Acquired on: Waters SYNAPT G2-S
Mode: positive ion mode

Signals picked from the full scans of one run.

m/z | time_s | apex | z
137.988 | 427 | 4.2e2 | -
529.798 | 427 | 4.1e2 | -
198.941 | 427 | 3.8e2 | -
936.567 | 427 | 2.9e2 | -
568.354 | 428 | 7.5e2 | -
639.056 | 428 | 6.1e2 | -
116.973 | 429 | 1.6e3 | -
456.200 | 429 | 6.7e2 | -
424.148 | 429 | 5.1e2 | -
79.019 | 429 | 4.4e2 | -
379.145 | 429 | 3.7e2 | -
147.990 | 429 | 3.7e2 | -
386.179 | 429 | 3.7e2 | -
501.120 | 429 | 3.6e2 | -
403.191 | 429 | 2.5e2 | -
765.393 | 429 | 2.5e2 | -
445.315 | 430 | 5.7e2 | -
161.097 | 430 | 5.5e2 | -
197.917 | 430 | 5.5e2 | -
420.168 | 430 | 5.5e2 | -
568.337 | 430 | 4.4e2 | -
118.036 | 430 | 4.1e2 | -
488.225 | 430 | 2.9e2 | -
88.024 | 431 | 3.0e3 | -
260.987 | 431 | 2.5e3 | -
219.960 | 431 | 2.2e3 | -
407.363 | 431 | 2.1e3 | -
187.988 | 431 | 1.9e3 | -
367.981 | 431 | 1.8e3 | -
303.064 | 431 | 1.5e3 | -
171.015 | 431 | 9.8e2 | -
619.085 | 431 | 7.0e2 | -
286.927 | 431 | 6.3e2 | -
472.777 | 431 | 4.8e2 | -
271.092 | 431 | 4.7e2 | -
656.982 | 431 | 4.7e2 | -
163.941 | 431 | 3.9e2 | -
449.154 | 432 | 6.5e2 | -
140.962 | 432 | 3.9e2 | -
410.158 | 433 | 6.5e2 | -
187.126 | 433 | 4.3e2 | -
508.009 | 434 | 1.4e3 | -
437.179 | 434 | 1.3e3 | -
396.152 | 434 | 5.6e2 | -
133.064 | 434 | 5.4e2 | -
335.037 | 434 | 4.7e2 | -
460.224 | 434 | 3.7e2 | -
129.021 | 434 | 3.2e2 | -
702.431 | 434 | 3.1e2 | -
487.103 | 434 | 2.2e2 | -
289.154 | 435 | 1.3e3 | -
182.962 | 435 | 8.3e2 | -
465.173 | 435 | 6.4e2 | -
419.168 | 436 | 2.7e3 | -
438.191 | 436 | 1.5e3 | -
235.171 | 436 | 1.1e3 | -
920.547 | 436 | 4.5e2 | -
184.003 | 436 | 4.4e2 | -
453.187 | 436 | 4.2e2 | -
100.957 | 436 | 4.1e2 | -
460.143 | 436 | 3.5e2 | -
834.507 | 436 | 3.3e2 | -
141.051 | 436 | 3.3e2 | -
421.166 | 436 | 2.5e2 | -
749.397 | 437 | 1.1e3 | -
510.008 | 437 | 9.7e2 | -
364.970 | 437 | 7.4e2 | -
524.298 | 437 | 5.2e2 | -
765.415 | 438 | 6.1e2 | -
158.097 | 438 | 5.9e2 | -
452.171 | 438 | 5.0e2 | -
882.489 | 438 | 4.7e2 | -
513.825 | 438 | 4.7e2 | -
453.164 | 438 | 4.2e2 | -
422.184 | 438 | 3.7e2 | -
418.880 | 438 | 3.6e2 | -
428.250 | 438 | 3.4e2 | -
146.030 | 438 | 2.5e2 | -
439.199 | 439 | 6.5e2 | -
209.981 | 439 | 4.1e2 | -
111.011 | 439 | 3.1e2 | -
293.210 | 441 | 1.1e3 | -
456.208 | 441 | 7.3e2 | -
420.169 | 441 | 5.7e2 | -
349.185 | 441 | 5.7e2 | -
569.353 | 441 | 5.1e2 | -
941.515 | 441 | 4.9e2 | -
425.179 | 441 | 4.1e2 | -
435.141 | 441 | 3.7e2 | -
133.976 | 441 | 3.6e2 | -
465.161 | 441 | 3.5e2 | -
508.013 | 442 | 7.7e2 | -
470.216 | 442 | 5.8e2 | -
447.283 | 442 | 5.0e2 | -
327.199 | 442 | 4.0e2 | -
179.064 | 443 | 1.4e3 | -
437.133 | 443 | 3.4e2 | -
474.161 | 443 | 2.6e2 | -
98.962 | 444 | 8.0e2 | -
199.181 | 444 | 4.9e2 | -
